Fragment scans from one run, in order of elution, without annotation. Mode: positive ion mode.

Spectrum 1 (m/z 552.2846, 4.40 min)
465.1407 100
465.9200 5
491.2128 5
492.2435 6
493.2668 3
494.2927 5
517.2833 4
533.4952 5
534.3369 12
535.2600 11

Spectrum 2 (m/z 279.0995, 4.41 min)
123.1537 9
191.1716 9
205.1404 7
219.1075 9
221.1206 10
233.0702 14
237.1307 7
243.1409 16
251.2604 7
261.1626 100

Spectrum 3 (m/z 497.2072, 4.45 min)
197.0337 14
301.1975 3
401.2293 42
419.2380 100
440.1801 6
441.1526 6
447.1640 23
465.1850 50
479.2195 27

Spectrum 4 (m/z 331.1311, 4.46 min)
101.0461 4
175.0164 69
180.9996 7
227.0563 9
231.0356 40
275.0685 100
301.1961 3
313.1837 11
314.2355 2

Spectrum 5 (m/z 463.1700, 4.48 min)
275.0085 14
351.0402 21
407.1027 100
463.1648 28

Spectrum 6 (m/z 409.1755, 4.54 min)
245.0847 6
331.1486 77
349.2756 12
351.3081 7
353.1079 10
363.3457 6
373.3123 6
377.0729 100
390.2385 5
391.2189 40

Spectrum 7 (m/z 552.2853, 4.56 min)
123.1478 4
379.2839 4
422.4221 4
465.1826 100
493.2661 5
505.4032 3
517.4405 5
533.3757 10
534.3651 14
535.4823 12

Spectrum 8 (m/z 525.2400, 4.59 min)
281.1222 28
337.2868 19
395.2338 36
419.2336 23
437.2111 23
465.2340 65
466.1686 37
467.1839 72
483.2069 100
507.3007 54

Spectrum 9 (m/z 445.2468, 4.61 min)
252.1753 22
277.2322 19
313.2928 26
339.3070 21
385.3612 31
389.1357 27
409.4242 37
426.3468 19
427.2692 100
428.9130 75

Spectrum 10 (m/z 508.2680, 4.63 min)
122.0481 100
123.0789 4
320.3480 3
447.3043 4
448.1588 4
473.2289 5
489.3926 10
490.2801 12
491.2709 8
499.7564 3

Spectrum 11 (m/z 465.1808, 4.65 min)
331.1430 4
369.3212 2
377.1344 3
387.2232 72
409.1397 38
433.1423 100
433.7603 2
447.2919 5

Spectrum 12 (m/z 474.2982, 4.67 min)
123.1090 9
387.2732 63
397.1664 13
411.2637 7
415.2894 7
437.4916 11
439.2058 43
455.3839 15
456.2615 23
457.2308 100

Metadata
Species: Homo sapiens
Mass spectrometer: LTQ Velos ETD
Run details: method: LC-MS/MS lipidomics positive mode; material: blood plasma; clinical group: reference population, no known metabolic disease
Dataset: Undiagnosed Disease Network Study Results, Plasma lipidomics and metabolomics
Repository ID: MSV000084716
